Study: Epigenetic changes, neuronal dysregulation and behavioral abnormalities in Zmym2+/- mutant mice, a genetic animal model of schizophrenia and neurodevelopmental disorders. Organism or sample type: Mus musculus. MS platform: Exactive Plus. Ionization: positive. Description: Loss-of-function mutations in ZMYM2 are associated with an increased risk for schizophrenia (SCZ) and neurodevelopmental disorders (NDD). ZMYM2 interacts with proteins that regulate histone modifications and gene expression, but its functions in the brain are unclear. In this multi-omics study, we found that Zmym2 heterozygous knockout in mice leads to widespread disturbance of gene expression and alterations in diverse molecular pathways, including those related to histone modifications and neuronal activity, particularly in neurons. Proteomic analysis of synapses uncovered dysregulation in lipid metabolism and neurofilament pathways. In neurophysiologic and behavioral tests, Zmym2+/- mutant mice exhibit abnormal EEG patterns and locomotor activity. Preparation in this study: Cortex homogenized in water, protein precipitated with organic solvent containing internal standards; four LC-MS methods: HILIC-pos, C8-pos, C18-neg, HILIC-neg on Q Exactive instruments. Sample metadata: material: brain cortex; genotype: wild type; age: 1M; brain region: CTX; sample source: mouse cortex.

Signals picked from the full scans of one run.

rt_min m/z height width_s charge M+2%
4.82 313.177 8.1e4 2 - -
4.82 600.468 3.0e5 4 1 -
4.82 648.469 2.4e5 6 - -
4.82 584.395 2.1e5 3 1 -
4.82 692.495 1.9e5 4 1 -
4.82 467.279 1.2e5 3 - -
4.82 457.400 1.1e5 3 - -
4.82 736.521 9.5e4 6 1 -
4.82 732.547 7.8e4 3 - -
4.82 461.324 7.3e4 4 - -
4.82 574.375 7.3e4 3 - -
4.83 275.258 5.8e5 3 1 -
4.83 337.201 5.8e5 3 1 -
4.83 556.442 5.0e5 4 1 -
4.83 604.442 3.9e5 6 - -
4.83 588.411 3.1e5 4 1 -
4.83 523.246 3.1e5 3 1 -
4.83 780.547 8.0e4 3 - -
4.83 384.311 6.7e5 7 1 -
4.83 336.311 6.6e5 3 1 -
4.83 516.390 6.4e5 7 1 7
4.83 560.416 4.7e5 7 1 8
4.83 363.310 4.0e5 4 1 -
4.83 544.384 3.5e5 4 1 -
4.83 344.316 1.4e5 8 - -
4.83 411.311 1.4e5 7 - -
4.83 558.380 1.4e5 3 1 -
4.83 407.337 1.3e5 3 - -
4.83 351.180 1.1e5 3 - -
4.83 292.284 1.1e5 3 - -
4.83 454.293 1.1e5 3 1 -
4.83 554.288 1.1e5 3 1 -
4.83 226.952 7.6e4 54 - -
4.83 455.337 7.4e4 5 - -
4.83 528.312 7.3e4 4 - -
4.84 319.284 6.4e5 3 1 -
4.84 327.290 3.8e5 6 1 -
4.84 402.394 3.4e5 3 1 -
4.84 355.285 1.6e5 6 - -
4.84 505.326 1.3e5 3 - -
4.84 234.951 8.0e4 61 - -
4.84 312.363 6.4e5 3 1 -
4.84 605.446 1.3e5 6 - -
4.84 337.273 1.3e5 3 - -
4.84 386.327 1.1e5 5 - -
4.84 377.267 1.0e5 4 - -
4.84 411.172 8.8e4 3 - -
4.84 270.978 8.2e4 53 - -
4.85 367.246 2.8e5 6 - -
4.85 327.253 2.6e5 6 1 -
4.85 335.256 1.9e5 17 1 -
4.85 314.277 8.3e4 6 - -
4.85 500.359 4.6e5 3 1 -
4.85 385.295 7.7e4 6 - -
4.86 369.300 3.8e5 4 1 -
4.86 286.274 1.3e5 6 - -
4.86 444.299 7.4e4 2 - -
4.86 456.332 5.6e5 3 1 -
4.86 252.046 3.2e5 30 - -
4.86 351.290 2.1e5 4 - -
4.86 242.248 1.7e5 4 - -
4.86 649.472 9.0e4 7 - -
4.86 305.248 7.8e4 5 - -
4.87 399.359 7.4e5 3 1 -
4.87 421.341 2.6e5 3 1 -
4.87 333.279 1.1e5 4 - -
4.87 412.306 3.4e5 4 1 -
4.88 546.356 9.3e4 3 - -
4.89 353.306 2.0e5 4 1 -
4.89 385.179 1.4e5 3 1 -
4.89 488.326 1.1e5 4 - -
4.89 358.241 4.3e5 3 1 -
4.89 370.332 1.5e5 4 1 -
4.89 363.197 1.4e5 3 1 -
4.91 340.321 9.5e4 3 1 -
4.92 532.352 1.1e5 4 1 -
4.92 452.396 8.0e4 3 - -
4.93 352.321 4.7e5 4 1 -
4.93 269.248 3.2e5 4 - -
4.93 237.221 1.7e5 5 - -
4.93 309.240 1.4e5 5 - -
4.94 374.303 1.9e5 4 1 -
4.94 576.377 7.2e4 4 - -
4.94 414.358 2.3e5 5 - -
4.94 534.297 1.5e5 3 1 -
4.94 324.290 1.1e5 3 - -
4.94 255.232 2.8e5 5 1 -
4.94 586.310 2.5e5 3 1 -
4.94 272.259 1.6e5 5 - -
4.94 277.214 1.3e5 3 - -
4.94 580.293 7.7e4 3 - -
4.95 603.300 4.7e5 3 1 -
4.95 688.278 8.1e4 4 1 -
4.95 478.330 7.4e4 4 - -
4.95 630.336 7.3e4 3 - -
4.96 303.230 7.2e4 4 - -
4.96 300.290 3.3e5 4 1 -
4.96 343.285 1.7e5 4 1 -
4.96 476.275 1.4e5 3 - -
4.96 322.272 1.4e5 3 - -
